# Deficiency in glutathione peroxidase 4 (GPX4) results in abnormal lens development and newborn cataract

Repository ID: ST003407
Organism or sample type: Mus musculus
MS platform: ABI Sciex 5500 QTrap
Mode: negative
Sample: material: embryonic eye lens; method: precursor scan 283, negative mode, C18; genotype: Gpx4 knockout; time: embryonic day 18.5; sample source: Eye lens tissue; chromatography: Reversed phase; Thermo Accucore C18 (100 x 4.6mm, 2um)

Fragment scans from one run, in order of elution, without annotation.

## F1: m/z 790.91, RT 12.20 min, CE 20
high (above 40% of base peak): [283.27	480.22	327.26]
mid (10-40%): [302.98	790.85	411.00	397.10	481.24]
low (below 10%): [328.21	284.25	552.90	434.96	566.96	281.32	710.86	323.00	483.40	683.02	139.02	418.16	485.08	506.22]

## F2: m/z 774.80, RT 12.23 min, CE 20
high (above 40% of base peak): [462.22	329.28	301.20	774.43	302.16]
mid (10-40%): [444.26	566.42	303.23	610.90	590.98	714.84	774.87	464.21	311.30	403.16	331.39	526.80	728.40	331.22	414.96	536.20	536.52]

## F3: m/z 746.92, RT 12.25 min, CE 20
high (above 40% of base peak): [746.90	687.45	542.89	686.90	606.91	458.94	582.92]
mid (10-40%): [626.85	726.90	483.01	436.25	343.04	562.99	707.05	460.90	434.93	472.89	566.86	596.85	358.96	666.81	502.89]

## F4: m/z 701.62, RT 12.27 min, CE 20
high (above 40% of base peak): [701.42	165.09	464.26	253.23	465.24	254.24	493.90]
mid (10-40%): [701.91	578.10	497.99	403.13	446.25	661.92	437.80	573.87	478.01	281.30	395.32	255.26	463.25	513.06	521.88]

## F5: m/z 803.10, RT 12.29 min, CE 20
high (above 40% of base peak): [802.82	743.43	389.08	516.85	335.06	570.91	447.06	478.99	619.00	515.06	305.21	782.91]
mid (10-40%): [578.91	803.49	309.28	416.99	476.97	149.02	468.95	482.90	622.90	254.16]

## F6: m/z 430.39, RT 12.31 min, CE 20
high (above 40% of base peak): [429.99	410.91	390.96]
mid (10-40%): [307.01	371.01	369.96	327.00	322.15	389.95	384.29	350.95	329.98	330.99	410.08	322.99	350.00	255.06	367.11	316.96	305.02	412.95	217.98]

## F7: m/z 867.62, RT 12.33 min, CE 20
high (above 40% of base peak): [867.44	539.28	359.13	465.24]
mid (10-40%): [821.42	449.06	523.15	807.88	449.90	680.90	331.24	632.85	813.46	422.91	473.31	493.29	509.70	538.22	657.89	783.84	320.87	403.29]

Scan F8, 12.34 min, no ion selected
high (above 40% of base peak): [766.78]
mid (10-40%): [791.12	744.76	583.61]
low (below 10%): [820.00	537.61	775.55	714.81	642.00	658.47	542.00	718.52	687.58	1000.00	732.50	505.40	624.50	841.40	612.33	409.00	690.62	942.92]

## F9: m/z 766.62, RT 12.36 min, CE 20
high (above 40% of base peak): [303.21]
mid (10-40%): [480.21]
low (below 10%): [283.25	766.42	305.28	331.30	766.80	397.08	205.25	283.50	303.91	305.10	462.85]

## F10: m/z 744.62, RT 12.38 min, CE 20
high (above 40% of base peak): [281.21	282.21	744.42	480.22]
mid (10-40%): [283.28	282.62	479.26	462.27	309.49	308.28	478.25	383.21	584.94]
low (below 10%): [500.99	283.94	520.90	600.91	279.18	496.96	744.86	346.99	423.08]

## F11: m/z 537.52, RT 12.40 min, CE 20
high (above 40% of base peak): [537.42]
mid (10-40%): [255.23	283.24	281.23]
low (below 10%): [339.19	392.98	456.88	507.50	253.31	516.90	353.99	453.08	477.05	492.83	349.03	167.04	493.39	408.95	475.45	491.38	373.91	497.89]

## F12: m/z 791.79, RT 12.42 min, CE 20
high (above 40% of base peak): [791.57]
mid (10-40%): [283.26	331.26	481.29	751.88	329.23	791.93	362.09	463.30	364.06	422.30	301.05	303.15	471.90	745.53]
low (below 10%): [467.34	525.81	345.11	313.25	465.15	671.88	328.24]

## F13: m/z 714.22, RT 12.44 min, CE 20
high (above 40% of base peak): [429.99	450.00	426.20	332.96	447.99	341.97	668.52	391.05	713.98	714.48	673.92	406.88	550.04	654.02]
mid (10-40%): [338.94	281.17	458.88	613.85	393.09	395.94	415.91	438.89]

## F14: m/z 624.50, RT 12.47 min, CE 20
high (above 40% of base peak): [578.48	440.99	624.47	564.90	604.90	480.94	504.94	380.97	584.90	396.95	500.91]
mid (10-40%): [484.89	460.96	436.95	325.08	524.91	326.27	360.99	438.89	476.94	420.91	332.95]

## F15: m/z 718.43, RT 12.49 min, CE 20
high (above 40% of base peak): [672.52	718.44	281.26]
mid (10-40%): [256.24	282.28	454.20	418.32	642.55	393.30	255.24	196.09	514.96	682.53	453.25	283.24	383.34	451.35	416.38	533.05]
low (below 10%): [391.34	434.24	594.95]

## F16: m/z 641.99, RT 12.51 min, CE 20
high (above 40% of base peak): [641.88	521.92	417.96	601.94]
mid (10-40%): [365.94	433.96	581.90	386.03	373.95	392.91	561.97	371.91	541.87	389.96	416.05	352.07	501.97	498.18	595.44	378.05	533.97	307.92]

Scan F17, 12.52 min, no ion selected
high (above 40% of base peak): [766.84	744.50	716.82]
mid (10-40%): [791.30	794.95	406.62	854.00	508.67	729.38]
low (below 10%): [609.18	669.94	637.32	702.85	549.00	565.76	503.40	537.71	430.20	688.20	584.50	720.00]

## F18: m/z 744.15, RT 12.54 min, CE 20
high (above 40% of base peak): [281.23	744.44]
mid (10-40%): [480.24	282.29	283.28	478.23]
low (below 10%): [479.17	743.81	309.27	460.29	723.83	463.86	506.86	282.67	427.92	603.97]

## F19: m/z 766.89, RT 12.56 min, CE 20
high (above 40% of base peak): [303.25]
mid (10-40%): [283.28	480.25	303.58	304.23]
low (below 10%): [259.22	542.90	706.95	767.00	331.46	481.17	726.80	646.95	305.35	452.93	446.99	640.90	351.00	444.95	205.23	558.90	604.88]

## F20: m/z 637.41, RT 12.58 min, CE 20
high (above 40% of base peak): [591.48]
mid (10-40%): [325.32]
low (below 10%): [637.47	536.95	325.77	488.89	366.00	353.00	412.94	472.89	385.00	373.01	321.41	334.99	388.99	444.90	516.94	340.98	617.03	392.92	432.90	461.06]

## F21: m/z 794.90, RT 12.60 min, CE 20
high (above 40% of base peak): [331.25]
mid (10-40%): [779.44	466.21	794.83	465.20	333.25]
low (below 10%): [332.21	462.24	283.25	281.30	480.39	490.90	313.33	467.20	604.87	774.85	496.87	630.88	508.88	568.90	611.06	331.76]

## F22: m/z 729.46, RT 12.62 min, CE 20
high (above 40% of base peak): [729.46	464.24	465.23	282.22	281.28	447.18]
mid (10-40%): [683.54	463.27	405.08	284.22	445.14	404.23	446.20	281.67	307.00	474.95	283.25	521.15	569.02	303.20	339.91	441.15]

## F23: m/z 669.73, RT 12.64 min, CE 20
high (above 40% of base peak): [669.89]
mid (10-40%): [503.89	649.92	505.99	416.00	320.99	525.90	583.93	374.25	486.05	629.94	543.91	399.97	670.06	512.08	609.89]
low (below 10%): [381.93	407.99	443.07	465.89	527.92	368.01]

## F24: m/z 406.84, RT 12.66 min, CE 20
high (above 40% of base peak): [406.96	366.92]
mid (10-40%): [346.96	326.99	386.98	318.99	307.02]
low (below 10%): [303.05	387.31	283.01	298.87	239.00	322.97	338.98	343.14	270.96	320.89	359.01	307.42	299.42	340.99	259.00]

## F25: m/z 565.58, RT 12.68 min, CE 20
high (above 40% of base peak): [565.43]
mid (10-40%): [507.44	565.94	545.01	545.94	505.94]
low (below 10%): [362.00	381.97	445.98	504.96	519.44	320.80	370.12	342.00	401.91	535.49	525.95	314.97	461.95	465.87	405.94	360.05]

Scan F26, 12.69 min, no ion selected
high (above 40% of base peak): [745.02]
mid (10-40%): [766.98	717.20	703.42	793.58	729.05]
low (below 10%): [774.88	469.25	449.44	463.00	435.07	430.12	506.00	426.50]

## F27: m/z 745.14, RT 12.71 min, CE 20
high (above 40% of base peak): [281.24	745.41]
mid (10-40%): [282.29	283.26	481.19	284.27	619.05	434.91	480.18	744.86	724.87]
low (below 10%): [371.16	454.89	500.89	490.99	298.95	429.96	544.94	432.89	466.87	621.01	486.86]

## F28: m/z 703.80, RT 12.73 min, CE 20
high (above 40% of base peak): [465.30	438.19	256.24	436.10	683.88	464.24	255.46]
mid (10-40%): [255.24	703.53	703.95	459.89	623.91	415.98	299.05	403.20	282.31	439.18	479.89	644.04	539.92	283.40	500.00]

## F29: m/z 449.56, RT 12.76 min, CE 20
high (above 40% of base peak): [449.95	389.94	409.95]
mid (10-40%): [429.92	449.27	330.05	369.98	345.98	305.98	365.98	314.01	362.01	319.97	324.04	326.03	351.40	428.97	298.05	320.99	341.99	351.98	388.92]

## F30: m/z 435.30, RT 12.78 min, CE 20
high (above 40% of base peak): [435.07]
mid (10-40%): [394.94	374.98	414.94	334.99	354.95	311.00	329.01	330.99]
low (below 10%): [307.01	346.97	366.97	290.96	309.02	351.01	327.01	280.98	289.05	298.96	314.99	387.05	416.85]

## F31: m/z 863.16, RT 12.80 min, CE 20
high (above 40% of base peak): [536.47	538.45	782.92	863.32	679.01	537.43]
mid (10-40%): [421.09	722.86	500.85	682.88	535.45	822.91	862.89	438.97	646.91	379.15	698.96	578.91	380.96	443.07	485.01	538.94]

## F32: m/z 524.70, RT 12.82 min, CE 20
high (above 40% of base peak): [524.90]
mid (10-40%): [464.92	424.95	504.93	444.93	356.94	340.98	404.94	416.94	360.98	384.94	377.00	332.94	380.96	484.87	420.90	358.95	400.94	316.99	396.90	336.94	383.15]

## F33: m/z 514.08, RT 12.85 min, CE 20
high (above 40% of base peak): [513.94	493.95]
mid (10-40%): [473.93	413.96	453.92	370.02	433.94	350.00	393.94	330.01	389.98	302.05	373.95]
low (below 10%): [405.94	301.10	323.98	368.00	365.95	306.07	322.00	425.91	310.11]

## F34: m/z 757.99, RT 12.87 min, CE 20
high (above 40% of base peak): [757.86	697.93	758.31	436.21	700.40]
mid (10-40%): [737.87	533.91	677.89	717.86	593.95	617.82	551.91	297.19	438.01	455.92	493.94	309.25	589.92	637.92	465.93	573.90	281.24]

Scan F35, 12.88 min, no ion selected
high (above 40% of base peak): [744.89]
mid (10-40%): [718.20	766.96]
low (below 10%): [775.00	791.68	703.18	534.00	433.20	542.82	410.00	780.60	406.71]

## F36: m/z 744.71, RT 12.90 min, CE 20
high (above 40% of base peak): [281.21]
mid (10-40%): [283.25	744.37	480.26	393.05]
low (below 10%): [744.64	309.34	334.98	281.71	462.28	283.57	468.91	470.95	724.76	744.89	532.83]

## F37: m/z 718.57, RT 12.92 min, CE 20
high (above 40% of base peak): [283.27	718.91	718.55	718.42	480.19	403.06	255.22	424.81]
mid (10-40%): [281.24	333.00	524.96	371.08	530.89	282.20	361.00	419.01	514.80	672.42	397.04	590.91	369.08	658.87]

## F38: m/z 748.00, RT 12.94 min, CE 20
high (above 40% of base peak): [303.27	747.87	462.21]
mid (10-40%): [329.30	647.88	436.23	747.62	423.39	355.95	375.99	539.95	702.56	523.93	687.53	688.49	727.85	439.85	503.89	599.78	519.95	587.90	444.06]

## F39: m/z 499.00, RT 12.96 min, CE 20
high (above 40% of base peak): [498.92	438.93	354.96	478.93]
mid (10-40%): [418.96	335.00	458.93	378.99	374.96	398.99	314.98	331.00	372.97	307.08	394.94	301.02	332.95	352.95	358.94	390.95	370.95	311.05]

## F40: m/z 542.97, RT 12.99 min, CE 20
high (above 40% of base peak): [542.93]
mid (10-40%): [522.91	378.96	502.94	358.96	482.95	398.97	462.93	442.90	339.02	331.01	318.98	382.98	394.97	374.98	354.96	422.93	458.96	418.94	416.95	350.99]
low (below 10%): [335.00]

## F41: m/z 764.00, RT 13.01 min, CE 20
high (above 40% of base peak): [763.90	704.36	579.95	513.89	643.96	718.43]
mid (10-40%): [659.84	717.47	703.84	518.09	723.90	563.56	397.00	403.98	595.90	744.09	311.00	520.00	521.87	241.19	473.02	473.98]

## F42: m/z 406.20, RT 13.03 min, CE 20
high (above 40% of base peak): [405.97]
mid (10-40%): [385.99	345.98	318.01	365.99	360.01	326.02	261.98	298.09]
low (below 10%): [342.01	306.01	301.99	282.05	275.97	326.35	321.99	255.05	113.94	337.97	388.27	317.09	300.05]

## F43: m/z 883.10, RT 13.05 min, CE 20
high (above 40% of base peak): [598.96	558.97	842.90	620.80	639.00	718.90	522.92	616.97	472.99	540.86	676.89	738.87	570.91	882.84	822.87]
mid (10-40%): [758.90	722.94	782.96	327.17	433.09	576.92	622.83]

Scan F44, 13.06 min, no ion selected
high (above 40% of base peak): [744.98]
mid (10-40%): [767.11	794.35]
low (below 10%): [806.83	703.00	717.91	405.00	729.57	861.00	414.00	438.00	835.86	489.40	776.00	855.71]

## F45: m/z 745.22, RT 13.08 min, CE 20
high (above 40% of base peak): [281.26	282.23	745.38]
mid (10-40%): [283.22	644.90	480.22	481.26	309.26	256.25	497.10	255.39	284.25]
low (below 10%): [462.22	506.16	684.92	512.85	322.99	417.03	414.99	463.18	535.04	507.26]

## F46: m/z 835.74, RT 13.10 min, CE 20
high (above 40% of base peak): [835.64	312.50]
mid (10-40%): [303.25	311.40	465.00	462.24	789.62]
low (below 10%): [467.87	331.23	434.98	610.04	691.89	700.40	328.16	458.94]

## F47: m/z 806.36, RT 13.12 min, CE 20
high (above 40% of base peak): [746.40]
mid (10-40%): [255.21	282.26	256.27	361.25	508.24	281.26]
low (below 10%): [745.44	482.25	481.22	359.26	357.24	257.16	507.35	506.79	506.27	282.62	317.08	806.40	744.48	162.83	786.91]

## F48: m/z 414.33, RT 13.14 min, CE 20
high (above 40% of base peak): [353.93	294.08]
mid (10-40%): [414.01	354.92	335.02	330.96]
low (below 10%): [326.09]

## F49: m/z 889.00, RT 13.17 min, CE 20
high (above 40% of base peak): [888.88	704.90	600.95	321.04	578.90	580.93]
mid (10-40%): [528.91	744.90	339.03	508.94	526.95	644.84	674.89	472.85	662.85	686.90	413.00	457.95	768.90	729.02	586.84	458.90]

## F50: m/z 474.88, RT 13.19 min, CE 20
high (above 40% of base peak): [474.95	454.92]
mid (10-40%): [414.93	434.91	374.95	346.99	330.99	394.95	355.01	475.24	311.01	389.00]
low (below 10%): [350.99	390.98	348.95	457.01	377.01	328.99	305.09	307.11	367.10	337.07]

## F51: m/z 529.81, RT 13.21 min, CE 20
high (above 40% of base peak): [529.93	469.92]
mid (10-40%): [489.96	509.89	346.00	366.02	401.96	381.93	449.94	409.93	342.02	326.09	429.90	376.01	389.93	337.98	298.02	369.96]
low (below 10%): [361.98	344.07	419.90	394.01]

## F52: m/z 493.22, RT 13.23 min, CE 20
high (above 40% of base peak): [492.93	452.90	472.93]
mid (10-40%): [329.03	412.91	392.92	368.97	365.00	432.93	388.95	372.97	325.10	309.00	305.01	307.04	323.02	384.96	349.00	340.95]
low (below 10%): [314.95	321.08	249.02]

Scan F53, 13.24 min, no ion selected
high (above 40% of base peak): [744.85	718.67	779.00	767.21]
mid (10-40%): [807.06	795.31	427.00]
low (below 10%): [855.50]

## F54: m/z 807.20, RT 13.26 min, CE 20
high (above 40% of base peak): [747.41	281.19]
mid (10-40%): [255.23	282.25	256.21	642.84	766.83	746.90	582.96	647.00	502.96	420.92	490.96	600.95	509.21	559.04	745.48	807.05	257.21	394.94	411.06	501.00]

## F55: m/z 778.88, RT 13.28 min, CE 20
high (above 40% of base peak): [255.21	718.39	480.21]
low (below 10%): [462.25	311.09	331.19	719.46	480.68	283.16]

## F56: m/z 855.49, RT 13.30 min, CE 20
high (above 40% of base peak): [303.26	795.41	508.24	259.21	260.21]
mid (10-40%): [304.28	351.89	509.29]
low (below 10%): [795.60]

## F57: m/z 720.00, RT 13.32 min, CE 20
high (above 40% of base peak): [255.23	659.92	719.91	256.22	639.97]
mid (10-40%): [575.89	619.95	599.95	699.94	481.21	255.61	453.91	435.99	475.97	482.14	652.00	480.24	257.21	495.90	455.91	468.01	471.99]

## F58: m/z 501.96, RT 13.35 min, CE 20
high (above 40% of base peak): [501.94	481.98	441.92	358.02	461.91]
mid (10-40%): [337.98	345.90	502.22	271.12	393.97	340.01	376.02	381.92	433.80	413.98	324.05	378.00	421.95	303.92	334.02	397.92	326.01]

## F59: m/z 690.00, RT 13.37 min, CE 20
high (above 40% of base peak): [689.89	255.23	629.87	669.91	649.86]
mid (10-40%): [370.00	317.90	589.90	445.95	477.91	561.90	489.93	569.89	525.95	320.06	441.96	412.89	474.95	357.91	485.90	609.92	439.88]

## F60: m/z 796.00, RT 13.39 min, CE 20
high (above 40% of base peak): [744.50	281.25	795.91	333.27	332.18	636.05	331.28	480.22	655.85	715.87	446.14	775.92	628.00]
mid (10-40%): [307.27	482.00	571.94	695.87	490.95	423.90	365.98	551.90	496.15]

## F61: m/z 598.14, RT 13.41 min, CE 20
high (above 40% of base peak): [597.93]
mid (10-40%): [413.92	577.92	457.90	393.99	497.90	517.92	433.95	557.96	493.93	373.96	437.94	477.95	431.91	598.41]
low (below 10%): [429.96	337.09	364.03	451.99	454.05	552.53	298.05]

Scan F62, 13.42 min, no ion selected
high (above 40% of base peak): [744.80]
mid (10-40%): [466.12	792.10	430.33	806.68	856.00	703.60]
low (below 10%): [766.80	831.71]

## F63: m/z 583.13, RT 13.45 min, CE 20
high (above 40% of base peak): [582.96	358.94	562.93	418.93	378.97	398.92	502.87	522.95	438.91	482.93]
mid (10-40%): [339.00	416.92	442.94	319.05	462.95	357.00	342.97	458.91	392.93	325.10	330.96	302.95]
